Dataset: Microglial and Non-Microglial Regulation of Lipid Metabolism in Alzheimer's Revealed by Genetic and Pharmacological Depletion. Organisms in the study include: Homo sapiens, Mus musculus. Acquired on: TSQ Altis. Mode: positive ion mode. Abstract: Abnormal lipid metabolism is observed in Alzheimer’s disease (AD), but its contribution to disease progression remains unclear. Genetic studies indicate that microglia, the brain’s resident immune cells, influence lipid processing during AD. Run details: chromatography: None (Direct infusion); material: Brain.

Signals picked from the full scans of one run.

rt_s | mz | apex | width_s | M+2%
27 | 666.9 | 3.7e5 | 5 | -
27 | 934.6 | 3.7e5 | 22 | -
27 | 707.6 | 3.6e5 | 11 | -
27 | 542.1 | 3.5e5 | 21 | -
27 | 649.7 | 3.4e5 | 5 | -
27 | 653.1 | 3.3e5 | 4 | -
27 | 989.0 | 3.3e5 | 7 | -
27 | 910.5 | 3.1e5 | 8 | -
27 | 927.2 | 3.1e5 | 5 | -
27 | 912.5 | 3.0e5 | 14 | -
27 | 930.8 | 2.2e6 | 5 | -
27 | 616.9 | 5.3e5 | 3 | -
27 | 724.8 | 5.0e5 | 4 | -
27 | 848.0 | 4.8e5 | 7 | -
27 | 598.8 | 4.5e5 | 13 | -
27 | 832.9 | 4.1e5 | 4 | -
27 | 869.9 | 4.1e5 | 4 | -
27 | 863.9 | 3.7e5 | 6 | -
27 | 571.5 | 3.7e5 | 4 | -
27 | 583.9 | 3.6e5 | 4 | -
27 | 637.9 | 3.5e5 | 7 | -
27 | 923.5 | 3.5e5 | 22 | -
27 | 713.3 | 3.3e5 | 8 | -
27 | 611.7 | 3.3e5 | 4 | -
27 | 664.8 | 3.2e5 | 5 | -
27 | 895.2 | 3.2e5 | 4 | -
28 | 638.9 | 8.4e5 | 3 | -
28 | 928.7 | 4.7e5 | 19 | -
28 | 643.6 | 4.0e5 | 5 | -
28 | 626.2 | 3.8e5 | 5 | -
28 | 520.1 | 3.7e5 | 24 | -
28 | 885.2 | 3.3e5 | 17 | -
28 | 903.5 | 3.2e5 | 17 | -
28 | 521.1 | 5.5e5 | 8 | -
28 | 736.2 | 4.3e5 | 3 | -
28 | 714.7 | 4.2e5 | 8 | -
28 | 593.9 | 3.9e5 | 5 | -
28 | 868.3 | 3.7e5 | 8 | -
28 | 995.9 | 3.3e5 | 4 | -
28 | 810.9 | 3.2e5 | 3 | -
28 | 994.8 | 3.1e5 | 17 | -
28 | 952.0 | 3.0e5 | 10 | -
28 | 979.0 | 3.0e5 | 10 | -
29 | 538.2 | 1.3e6 | 2 | -
29 | 537.3 | 1.1e6 | 6 | -
29 | 917.6 | 5.9e5 | 7 | -
29 | 992.4 | 3.6e5 | 15 | -
29 | 900.4 | 3.6e5 | 8 | -
29 | 826.1 | 3.6e5 | 13 | -
29 | 891.4 | 3.5e5 | 8 | -
29 | 624.4 | 3.4e5 | 24 | -
29 | 912.0 | 3.3e5 | 7 | -
29 | 688.0 | 3.1e5 | 5 | -
29 | 919.9 | 3.0e5 | 6 | -
29 | 967.5 | 6.0e5 | 11 | -
29 | 966.5 | 5.8e5 | 20 | -
29 | 752.9 | 4.9e5 | 7 | -
29 | 965.6 | 4.4e5 | 15 | -
29 | 969.4 | 3.8e5 | 27 | -
29 | 854.0 | 3.8e5 | 8 | -
29 | 976.3 | 3.7e5 | 15 | -
29 | 602.6 | 3.7e5 | 7 | -
29 | 952.7 | 3.6e5 | 11 | -
29 | 941.5 | 3.5e5 | 12 | -
29 | 971.9 | 3.4e5 | 11 | -
29 | 888.8 | 3.2e5 | 8 | -
29 | 975.4 | 3.2e5 | 17 | -
29 | 964.5 | 3.2e5 | 3 | -
29 | 859.0 | 3.2e5 | 5 | -
30 | 773.8 | 4.2e5 | 4 | -
30 | 654.9 | 4.1e5 | 12 | -
30 | 647.5 | 3.6e5 | 21 | -
30 | 693.8 | 3.6e5 | 3 | -
30 | 644.4 | 3.6e5 | 25 | -
30 | 905.5 | 3.5e5 | 16 | -
30 | 908.5 | 3.3e5 | 9 | -
30 | 653.4 | 9.1e5 | 3 | -
30 | 583.1 | 5.5e5 | 14 | -
30 | 655.8 | 4.7e5 | 3 | -
30 | 558.6 | 4.1e5 | 4 | -
30 | 784.9 | 4.0e5 | 6 | -
30 | 673.4 | 3.8e5 | 14 | -
30 | 979.5 | 3.4e5 | 23 | -
30 | 718.9 | 3.4e5 | 10 | -
30 | 973.5 | 3.2e5 | 8 | -
30 | 866.0 | 3.1e5 | 11 | -
30 | 963.6 | 3.0e5 | 16 | -
31 | 672.9 | 7.8e5 | 3 | -
31 | 588.9 | 5.4e5 | 4 | -
31 | 821.0 | 4.6e5 | 4 | -
31 | 823.0 | 4.5e5 | 8 | -
31 | 597.2 | 4.4e5 | 31 | -
31 | 598.2 | 4.3e5 | 20 | -
31 | 822.0 | 4.1e5 | 13 | -
31 | 875.5 | 4.0e5 | 31 | -
31 | 830.9 | 4.0e5 | 5 | -
31 | 830.1 | 3.5e5 | 15 | -
31 | 879.5 | 3.5e5 | 289 | -
31 | 984.6 | 3.5e5 | 4 | -
31 | 983.9 | 3.4e5 | 14 | -
31 | 557.8 | 3.3e5 | 3 | -
31 | 857.1 | 3.2e5 | 8 | -
31 | 566.2 | 7.0e5 | 22 | -
31 | 534.1 | 4.7e5 | 30 | -
31 | 828.2 | 4.3e5 | 9 | -
31 | 534.9 | 4.1e5 | 13 | -
31 | 912.6 | 4.1e5 | 20 | -
31 | 731.8 | 3.9e5 | 14 | -
31 | 550.1 | 3.6e5 | 4 | -
31 | 911.0 | 3.5e5 | 14 | -
31 | 919.2 | 3.5e5 | 12 | -
31 | 998.5 | 3.4e5 | 29 | -
31 | 526.5 | 3.3e5 | 8 | -
31 | 744.2 | 3.3e5 | 5 | -
31 | 935.0 | 3.3e5 | 7 | -
31 | 964.1 | 3.0e5 | 6 | -
32 | 528.1 | 9.3e5 | 2 | -
32 | 858.6 | 5.7e5 | 6 | -
32 | 611.0 | 4.0e5 | 19 | -
32 | 665.2 | 3.2e5 | 14 | -
32 | 889.9 | 3.0e5 | 21 | -
32 | 787.2 | 5.5e5 | 7 | -
32 | 715.5 | 4.9e5 | 11 | -
32 | 629.2 | 4.2e5 | 12 | -
32 | 612.1 | 3.7e5 | 5 | -
32 | 651.7 | 3.4e5 | 4 | -
32 | 904.8 | 3.3e5 | 6 | -
32 | 949.8 | 3.1e5 | 30 | -
32 | 993.0 | 2.9e5 | 11 | -
33 | 509.5 | 6.5e5 | 3 | -
33 | 806.2 | 5.2e5 | 5 | -
33 | 667.2 | 4.4e5 | 31 | -
33 | 871.3 | 4.2e5 | 11 | -
33 | 958.0 | 3.4e5 | 16 | -
33 | 940.1 | 3.4e5 | 9 | -
33 | 672.2 | 3.3e5 | 10 | -
33 | 936.2 | 3.3e5 | 18 | -
33 | 708.8 | 3.2e5 | 7 | -
33 | 607.3 | 9.7e5 | 280 | -
33 | 608.2 | 8.3e5 | 4 | -
33 | 609.3 | 7.9e5 | 17 | -
33 | 592.7 | 5.0e5 | 12 | -
33 | 880.5 | 4.8e5 | 14 | -
33 | 921.5 | 4.6e5 | 19 | -
33 | 867.5 | 4.2e5 | 270 | -
33 | 897.1 | 4.2e5 | 16 | -
33 | 634.8 | 4.1e5 | 5 | -
33 | 611.3 | 4.1e5 | 21 | -
33 | 959.0 | 3.6e5 | 12 | -
33 | 588.3 | 3.6e5 | 32 | -
33 | 715.0 | 3.4e5 | 7 | -
33 | 690.5 | 3.2e5 | 34 | -
33 | 715.8 | 3.0e5 | 3 | -
34 | 762.2 | 6.5e5 | 4 | -
34 | 639.3 | 5.3e5 | 18 | -
34 | 860.5 | 4.6e5 | 293 | -
34 | 663.7 | 4.1e5 | 5 | -
34 | 997.2 | 3.6e5 | 3 | -
34 | 559.9 | 3.6e5 | 8 | -
34 | 718.3 | 3.5e5 | 21 | -
34 | 957.3 | 3.4e5 | 13 | -
34 | 642.8 | 3.4e5 | 11 | -
34 | 976.7 | 3.3e5 | 16 | -
34 | 730.1 | 3.2e5 | 6 | -
34 | 990.1 | 3.0e5 | 11 | -
34 | 617.4 | 1.4e6 | 17 | -
34 | 849.7 | 6.3e5 | 7 | -
34 | 613.1 | 5.8e5 | 3 | -
34 | 751.6 | 5.1e5 | 9 | -
34 | 835.7 | 4.9e5 | 8 | -
34 | 569.7 | 4.2e5 | 4 | -
34 | 690.2 | 3.7e5 | 9 | -
34 | 691.2 | 3.5e5 | 15 | -
34 | 989.6 | 3.4e5 | 25 | -
34 | 703.4 | 3.1e5 | 8 | -
34 | 996.0 | 3.0e5 | 3 | -
35 | 924.4 | 4.8e5 | 16 | -
35 | 868.4 | 4.7e5 | 273 | -
35 | 927.7 | 4.7e5 | 17 | -
35 | 675.0 | 3.4e5 | 7 | -
35 | 630.1 | 3.1e5 | 6 | -
35 | 982.6 | 3.0e5 | 13 | -
35 | 963.6 | 3.0e5 | 5 | -
35 | 845.6 | 6.5e5 | 6 | -
35 | 538.2 | 5.8e5 | 8 | -
35 | 635.3 | 4.0e5 | 27 | -
35 | 917.1 | 3.7e5 | 4 | -
35 | 870.8 | 3.4e5 | 9 | -
35 | 801.2 | 3.2e5 | 4 | -
35 | 987.1 | 3.2e5 | 10 | -
35 | 988.7 | 3.1e5 | 6 | -
35 | 985.0 | 3.0e5 | 7 | -
35 | 981.1 | 3.0e5 | 5 | -
36 | 753.5 | 1.6e6 | 3 | -
36 | 752.5 | 1.4e6 | 3 | -
36 | 554.6 | 3.9e5 | 11 | -
36 | 628.7 | 3.9e5 | 14 | -
36 | 924.8 | 3.2e5 | 7 | -
36 | 811.0 | 2.9e5 | 4 | -
36 | 605.0 | 6.8e5 | 3 | -
36 | 603.6 | 4.4e5 | 4 | -
36 | 996.6 | 4.1e5 | 11 | -
36 | 890.8 | 3.8e5 | 6 | -
36 | 727.5 | 3.6e5 | 20 | -
36 | 883.5 | 3.6e5 | 17 | -
36 | 836.2 | 3.4e5 | 2 | -
36 | 960.5 | 3.3e5 | 19 | -
36 | 719.7 | 3.3e5 | 19 | -
36 | 991.5 | 3.2e5 | 8 | -
36 | 863.5 | 3.1e5 | 7 | -
37 | 516.1 | 6.2e5 | 7 | -
37 | 916.3 | 6.2e5 | 2 | -
37 | 640.8 | 5.0e5 | 6 | -
37 | 505.1 | 3.8e5 | 40 | -
37 | 913.3 | 3.6e5 | 6 | -
37 | 645.7 | 3.4e5 | 16 | -
37 | 624.1 | 3.4e5 | 21 | -
37 | 700.9 | 3.1e5 | 8 | -
37 | 717.0 | 3.0e5 | 9 | -
37 | 599.5 | 4.6e5 | 10 | -
37 | 956.6 | 4.4e5 | 16 | -
37 | 953.7 | 4.0e5 | 8 | -
37 | 852.3 | 3.7e5 | 4 | -
37 | 646.6 | 3.4e5 | 12 | -
37 | 899.2 | 3.4e5 | 9 | -
37 | 540.3 | 3.3e5 | 29 | -
37 | 962.0 | 2.9e5 | 5 | -
38 | 777.5 | 5.1e5 | 5 | -
38 | 706.6 | 4.7e5 | 10 | -
38 | 577.1 | 4.3e5 | 12 | -
38 | 962.4 | 4.2e5 | 10 | -
38 | 894.7 | 3.9e5 | 6 | -
38 | 511.2 | 3.8e5 | 5 | -
38 | 561.5 | 3.7e5 | 6 | -
38 | 981.5 | 3.6e5 | 265 | -
38 | 936.7 | 3.5e5 | 18 | -
38 | 983.5 | 3.4e5 | 13 | -
38 | 619.8 | 3.2e5 | 13 | -
38 | 972.5 | 3.2e5 | 7 | -
38 | 620.4 | 3.2e5 | 18 | -
38 | 595.2 | 1.6e6 | 35 | -
38 | 596.3 | 1.1e6 | 8 | -
38 | 525.2 | 9.3e5 | 39 | -
38 | 532.5 | 6.4e5 | 8 | -
38 | 736.8 | 5.9e5 | 5 | -
38 | 594.3 | 5.8e5 | 15 | -
38 | 807.7 | 5.1e5 | 5 | -
38 | 550.1 | 4.8e5 | 4 | -
38 | 643.4 | 3.8e5 | 17 | -
38 | 920.8 | 3.7e5 | 7 | -
38 | 933.6 | 3.6e5 | 280 | -
38 | 974.4 | 3.5e5 | 9 | -
38 | 964.3 | 3.0e5 | 264 | -
39 | 512.2 | 8.3e5 | 34 | -
39 | 556.9 | 6.2e5 | 6 | -
39 | 839.5 | 6.2e5 | 23 | -
39 | 779.1 | 5.3e5 | 13 | -
39 | 593.2 | 5.2e5 | 17 | -
39 | 560.9 | 5.1e5 | 6 | -
39 | 592.3 | 4.9e5 | 10 | -
39 | 622.9 | 3.9e5 | 17 | -
39 | 916.5 | 3.6e5 | 20 | -
39 | 997.6 | 3.5e5 | 279 | -
39 | 622.0 | 3.3e5 | 15 | -
39 | 845.1 | 3.2e5 | 4 | -
39 | 993.5 | 3.2e5 | 21 | -
39 | 938.1 | 3.1e5 | 6 | -
39 | 987.7 | 3.1e5 | 24 | -
39 | 581.9 | 3.1e5 | 24 | -
39 | 528.4 | 4.7e5 | 9 | -
39 | 590.3 | 4.4e5 | 25 | -
39 | 568.3 | 4.4e5 | 21 | -
39 | 910.4 | 4.3e5 | 17 | -
39 | 586.8 | 4.1e5 | 8 | -
39 | 649.5 | 4.0e5 | 5 | -
39 | 671.7 | 3.7e5 | 12 | -
39 | 886.5 | 3.6e5 | 22 | -
39 | 906.0 | 3.5e5 | 18 | -
39 | 919.6 | 3.2e5 | 24 | -
39 | 858.1 | 3.2e5 | 7 | -
39 | 635.7 | 3.1e5 | 11 | -
39 | 887.9 | 3.0e5 | 6 | -
40 | 565.2 | 2.7e6 | 35 | -
40 | 563.2 | 7.6e5 | 37 | -
40 | 564.2 | 7.4e5 | 12 | -
40 | 570.4 | 5.4e5 | 37 | -
40 | 583.2 | 5.3e5 | 24 | -
40 | 599.0 | 4.8e5 | 18 | -
40 | 567.0 | 4.5e5 | 6 | -
40 | 552.5 | 3.9e5 | 12 | -
40 | 900.7 | 3.7e5 | 12 | -
40 | 761.8 | 3.7e5 | 7 | -
40 | 857.4 | 3.6e5 | 21 | -
40 | 863.3 | 3.5e5 | 14 | -
40 | 649.9 | 3.4e5 | 12 | -
40 | 717.4 | 3.2e5 | 30 | -
40 | 971.4 | 3.2e5 | 21 | -
40 | 973.4 | 3.0e5 | 6 | -
40 | 530.4 | 1.1e6 | 3 | -
40 | 721.7 | 5.0e5 | 4 | -
40 | 895.5 | 4.4e5 | 23 | -
40 | 557.2 | 4.2e5 | 11 | -
40 | 961.7 | 4.1e5 | 24 | -
40 | 555.3 | 3.9e5 | 14 | -
40 | 535.3 | 3.7e5 | 12 | -
40 | 907.6 | 3.2e5 | 18 | -
41 | 553.1 | 7.1e5 | 22 | -
41 | 554.4 | 4.6e5 | 4 | -
41 | 580.3 | 4.3e5 | 31 | -
41 | 541.2 | 3.9e5 | 38 | -
41 | 623.4 | 3.4e5 | 29 | -
41 | 537.3 | 1.0e6 | 13 | -
41 | 538.3 | 7.8e5 | 25 | -
41 | 558.7 | 4.6e5 | 23 | -
41 | 952.7 | 4.2e5 | 11 | -
41 | 744.9 | 3.9e5 | 12 | -
41 | 940.8 | 3.6e5 | 6 | -
41 | 827.8 | 3.5e5 | 9 | -
41 | 604.6 | 3.1e5 | 14 | -
42 | 588.9 | 5.2e5 | 8 | -
42 | 747.7 | 4.7e5 | 14 | -
42 | 625.5 | 4.5e5 | 4 | -
42 | 852.6 | 4.3e5 | 267 | -
42 | 870.4 | 4.1e5 | 24 | -
42 | 836.0 | 3.7e5 | 4 | -
42 | 647.1 | 3.6e5 | 7 | -
42 | 959.1 | 3.5e5 | 7 | -
42 | 978.6 | 3.4e5 | 29 | -
42 | 717.8 | 3.4e5 | 6 | -
42 | 687.0 | 3.4e5 | 8 | -
42 | 673.9 | 3.4e5 | 7 | -
42 | 720.9 | 3.3e5 | 4 | -
42 | 924.7 | 3.2e5 | 2 | -
42 | 689.7 | 3.2e5 | 14 | -
42 | 560.2 | 3.1e5 | 4 | -
42 | 720.5 | 6.6e5 | 7 | -
42 | 719.3 | 6.0e5 | 5 | -
42 | 555.8 | 4.6e5 | 4 | -
42 | 691.5 | 4.2e5 | 18 | -
42 | 955.6 | 3.5e5 | 17 | -
42 | 888.3 | 3.5e5 | 23 | -
42 | 963.9 | 3.5e5 | 5 | -
42 | 926.4 | 3.4e5 | 28 | -
42 | 970.8 | 3.0e5 | 6 | -
42 | 918.2 | 3.0e5 | 5 | -
42 | 965.2 | 3.0e5 | 13 | -
43 | 819.6 | 9.1e5 | 9 | -
43 | 723.2 | 6.4e5 | 4 | -
43 | 539.2 | 5.8e5 | 41 | -
43 | 510.2 | 4.7e5 | 31 | -
43 | 667.6 | 4.1e5 | 12 | -
43 | 902.1 | 3.9e5 | 6 | -
43 | 891.5 | 3.9e5 | 19 | -
43 | 927.2 | 3.6e5 | 12 | -
43 | 602.0 | 3.3e5 | 6 | -
43 | 992.7 | 3.2e5 | 7 | -
43 | 908.0 | 3.2e5 | 15 | -
43 | 961.1 | 3.1e5 | 19 | -
43 | 921.2 | 3.1e5 | 2 | -
43 | 754.3 | 9.4e5 | 4 | -
43 | 625.2 | 5.5e5 | 21 | -
43 | 892.5 | 4.3e5 | 291 | -
43 | 914.6 | 3.9e5 | 263 | -
43 | 996.1 | 3.4e5 | 12 | -
43 | 884.9 | 3.4e5 | 7 | -
43 | 986.3 | 3.3e5 | 9 | -
43 | 934.1 | 3.0e5 | 7 | -
44 | 551.2 | 6.2e5 | 19 | -
44 | 641.0 | 5.1e5 | 7 | -
44 | 549.3 | 5.0e5 | 8 | -
44 | 704.5 | 4.2e5 | 10 | -
44 | 861.5 | 3.5e5 | 262 | -
44 | 872.8 | 3.5e5 | 5 | -
44 | 900.5 | 3.5e5 | 6 | -
44 | 691.1 | 3.4e5 | 10 | -
44 | 661.8 | 6.1e5 | 4 | -
44 | 729.7 | 5.7e5 | 9 | -
44 | 778.6 | 5.6e5 | 12 | -
44 | 728.1 | 4.9e5 | 6 | -
44 | 801.1 | 4.0e5 | 5 | -
44 | 937.5 | 3.9e5 | 23 | -
44 | 934.5 | 3.8e5 | 265 | -
44 | 958.6 | 3.7e5 | 262 | -
44 | 980.6 | 3.6e5 | 29 | -
44 | 899.6 | 3.5e5 | 306 | -
44 | 983.9 | 3.3e5 | 7 | -
44 | 629.7 | 3.1e5 | 5 | -
45 | 943.7 | 7.4e5 | 29 | -
45 | 545.5 | 6.1e5 | 3 | -
45 | 726.7 | 5.9e5 | 9 | -
45 | 749.1 | 5.6e5 | 4 | -
45 | 942.5 | 4.2e5 | 14 | -
45 | 714.6 | 4.2e5 | 10 | -
45 | 896.5 | 3.8e5 | 11 | -
45 | 941.7 | 3.7e5 | 8 | -
45 | 628.3 | 3.7e5 | 40 | -
45 | 859.3 | 3.5e5 | 18 | -
45 | 920.6 | 3.5e5 | 260 | -
45 | 974.8 | 3.5e5 | 265 | -
45 | 892.9 | 3.4e5 | 4 | -
